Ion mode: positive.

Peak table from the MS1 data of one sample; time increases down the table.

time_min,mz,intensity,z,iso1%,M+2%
9.75,217.107,8.3e3,-,-,-
9.75,236.073,3.3e3,-,-,-
9.77,217.104,9.0e3,-,-,-
9.77,229.139,6.9e3,-,-,-
9.82,413.263,3.3e3,-,-,-
9.84,226.955,2.3e3,-,-,-
9.88,217.107,8.8e3,-,-,-
9.89,416.364,6.7e3,1,26,6
9.91,229.142,6.4e3,-,-,-
9.92,738.548,7.2e3,1,39,12
9.93,739.548,2.6e3,1,33,-
9.94,413.262,3.2e3,-,-,-
9.96,413.268,3.4e3,-,-,-
9.97,152.118,2.6e3,-,-,-
9.98,236.070,3.6e3,-,-,-
9.99,111.091,9.2e3,-,-,-
10.00,310.315,8.8e3,-,-,-
10.00,393.215,8.0e3,-,-,-
10.00,141.002,7.7e3,-,-,-
10.00,100.112,4.4e3,-,-,-
10.00,382.316,3.3e3,-,-,-
10.01,406.263,3.3e3,-,-,-
10.01,218.151,3.0e3,-,-,-
10.01,235.043,2.5e3,-,-,-
10.01,217.104,1.1e4,-,-,-
10.02,230.141,2.7e3,-,-,-
10.03,123.091,1.1e4,-,-,-
10.03,229.139,8.5e3,-,-,-
10.03,576.410,7.0e3,1,33,-
10.03,444.329,3.6e3,-,-,-
10.03,301.075,2.3e3,-,-,-
10.03,280.098,2.3e3,-,-,-
10.05,641.509,5.0e3,1,42,-
10.06,220.023,5.3e3,-,-,-
10.06,236.073,4.6e3,-,-,-
10.06,229.142,8.3e3,-,-,-
10.07,280.095,2.5e3,-,-,-
10.08,190.110,2.5e3,-,-,-
10.08,229.139,8.3e3,-,-,-
10.10,722.550,3.7e3,1,42,-
10.10,533.388,2.3e3,-,-,-
10.12,139.096,2.3e3,-,-,-
10.13,217.107,9.9e3,-,-,-
10.13,229.142,7.6e3,-,-,-
10.13,538.343,2.7e3,-,-,-
10.14,806.561,2.7e3,-,-,-
10.15,664.461,2.6e3,-,-,-
10.15,218.151,2.3e3,-,-,-
10.16,518.492,1.3e4,1,35,-
10.16,492.478,6.9e3,1,34,8
10.16,615.493,3.0e3,-,-,-
10.16,533.473,2.8e3,1,23,-
10.19,761.586,2.3e3,-,-,-
10.20,236.073,4.3e3,-,-,-
10.21,236.070,4.3e3,-,-,-
10.21,450.291,3.5e3,-,-,-
10.22,532.383,7.2e3,-,-,-
10.22,230.141,2.5e3,-,-,-
10.22,247.167,3.4e3,-,-,-
10.22,190.107,2.5e3,-,-,-
10.23,217.104,1.1e4,-,-,-
10.23,137.107,3.5e3,-,-,-
10.23,229.139,8.1e3,-,-,-
10.23,109.076,5.2e3,-,-,-
10.23,533.388,2.2e3,-,-,-
10.24,138.102,7.1e3,-,-,-
10.24,124.202,2.6e3,-,-,-
10.25,164.118,2.8e3,-,-,-
10.28,229.142,7.6e3,-,-,-
10.35,217.104,9.0e3,-,-,-
10.36,190.107,2.2e3,-,-,-
10.39,780.545,4.0e3,-,-,-
10.40,245.099,2.6e3,-,-,-
10.41,236.073,4.4e3,-,-,-
10.41,664.459,2.3e3,1,41,-
10.41,428.337,2.3e3,1,32,-
10.41,220.026,4.7e3,-,-,-
10.43,229.139,7.3e3,-,-,-
10.44,444.329,2.9e3,1,35,-
10.47,220.023,5.2e3,1,14,12
10.48,312.151,2.3e3,-,-,-
10.50,132.102,2.2e3,-,-,-
10.50,338.344,9.3e3,-,-,-
10.50,393.213,7.2e3,-,-,-
10.50,280.099,6.2e3,-,-,-
10.51,274.273,2.7e3,1,18,-
10.51,614.547,3.4e3,-,-,-
10.52,370.352,5.8e3,-,-,-
10.53,97.076,4.6e3,-,-,-
10.56,663.494,2.9e3,-,-,-
10.56,236.070,8.8e3,1,15,-
10.56,437.193,7.4e3,1,26,-
10.57,588.533,1.5e4,1,39,-
10.57,425.216,2.9e3,-,-,-
10.57,220.023,2.5e3,-,-,-
10.58,149.931,1.0e4,-,-,-
10.58,561.415,2.6e3,-,-,-
10.58,605.442,2.4e3,-,-,-
10.58,361.234,1.5e4,-,-,-
10.58,359.240,1.2e4,-,-,-
10.58,121.966,1.0e4,-,-,-
10.58,166.107,1.0e4,-,-,-
10.58,185.114,6.4e3,-,-,-
10.58,326.875,6.2e3,-,-,-
10.58,447.901,4.5e3,-,-,-
10.58,441.297,4.4e3,-,-,-
10.58,338.341,3.4e3,-,-,-
10.58,243.941,2.7e3,-,-,-
10.58,216.125,2.5e3,-,-,-
10.58,62.931,2.3e3,-,-,-
10.59,217.107,1.1e4,-,-,-
10.59,148.086,9.9e3,-,-,-
10.59,713.444,9.8e3,-,-,-
10.59,532.386,8.5e3,-,-,-
10.59,189.114,6.1e3,-,-,-
10.59,204.123,4.0e3,-,-,-
10.59,191.128,4.0e3,-,-,-
10.59,254.138,4.0e3,-,-,-
10.59,177.113,3.3e3,-,-,-
10.59,649.464,2.5e3,-,-,-
10.59,620.435,8.4e3,-,-,-
10.59,110.071,7.0e3,-,-,-
10.60,749.513,1.6e4,-,-,-
10.60,912.520,1.5e4,-,-,-
10.60,721.473,1.5e4,-,-,-
10.60,393.209,1.4e4,-,-,-
10.60,896.542,1.3e4,-,-,-
10.60,858.590,9.7e3,-,-,-
10.60,910.506,9.1e3,-,-,-
10.60,309.088,9.0e3,-,-,-
10.60,922.555,4.6e3,-,-,-
10.60,859.611,3.9e3,-,-,-
10.60,751.048,1.5e4,1,44,-
10.60,777.551,1.4e4,-,-,-
10.60,784.866,1.4e4,-,-,-
10.60,764.057,1.2e4,-,-,-
10.60,772.058,1.1e4,-,-,-
10.60,843.525,1.0e4,-,-,-
10.60,750.043,9.4e3,-,-,-
10.60,785.069,8.9e3,-,-,-
10.60,868.531,8.5e3,-,-,-
10.60,216.950,7.6e3,-,-,-
10.60,784.060,7.4e3,-,-,-
10.60,871.549,6.5e3,-,-,-
10.60,738.524,6.4e3,-,-,-
10.60,520.333,4.3e3,-,-,-
10.60,861.616,4.1e3,-,-,-
10.61,426.318,1.6e4,2,45,-
10.61,362.238,1.6e4,-,-,-
10.61,748.524,1.5e4,-,-,-
10.61,689.556,1.5e4,-,-,-
10.61,601.517,1.5e4,1,37,-
10.61,405.785,1.3e4,2,44,-
10.61,822.637,1.3e4,1,48,-
10.61,575.505,1.3e4,1,39,-
10.61,838.625,1.3e4,-,-,-
10.61,490.811,1.2e4,-,-,-
10.61,425.782,1.2e4,-,-,-
10.61,336.219,1.1e4,-,-,-
10.61,797.512,1.1e4,-,-,-
10.61,339.220,1.1e4,-,-,-
10.61,380.267,1.1e4,-,-,-
10.61,395.757,1.1e4,-,-,-
10.61,364.257,1.1e4,-,-,-
10.61,721.578,1.0e4,-,-,-
10.61,385.754,1.0e4,2,40,-
10.61,409.752,9.8e3,-,-,-
10.61,143.982,9.6e3,-,-,-
10.61,331.844,9.6e3,-,-,-
10.61,394.747,9.2e3,-,-,-
10.61,717.588,9.1e3,-,-,-
10.61,702.541,8.7e3,-,-,-
10.61,476.748,8.3e3,-,-,-
10.61,369.741,8.2e3,-,-,-
10.61,410.761,8.1e3,-,-,-
10.61,422.763,8.0e3,-,-,-
10.61,383.788,8.0e3,-,-,-
10.61,360.849,7.9e3,-,-,-
10.61,820.614,7.9e3,-,-,-
10.61,199.951,7.0e3,-,-,-
10.61,753.537,6.8e3,-,-,-
10.61,385.277,6.2e3,-,-,-
10.61,361.270,6.0e3,-,-,-
10.61,422.231,5.8e3,-,-,-
10.61,360.221,5.8e3,-,-,-
10.61,730.579,5.4e3,-,-,-
10.61,346.260,5.4e3,-,-,-
10.61,594.482,4.9e3,-,-,-
10.61,344.241,4.9e3,-,-,-
10.61,373.267,4.7e3,-,-,-
10.61,455.749,4.7e3,-,-,-
10.61,200.937,4.6e3,-,-,-
10.61,800.625,4.5e3,-,-,-
10.61,599.500,4.4e3,-,-,-
10.61,379.755,4.3e3,-,-,-
10.61,537.707,4.1e3,-,-,-
10.61,472.733,1.4e4,1,45,-
10.61,288.920,1.2e4,-,-,-
10.61,716.516,1.2e4,-,-,-
10.61,242.913,1.2e4,-,-,-
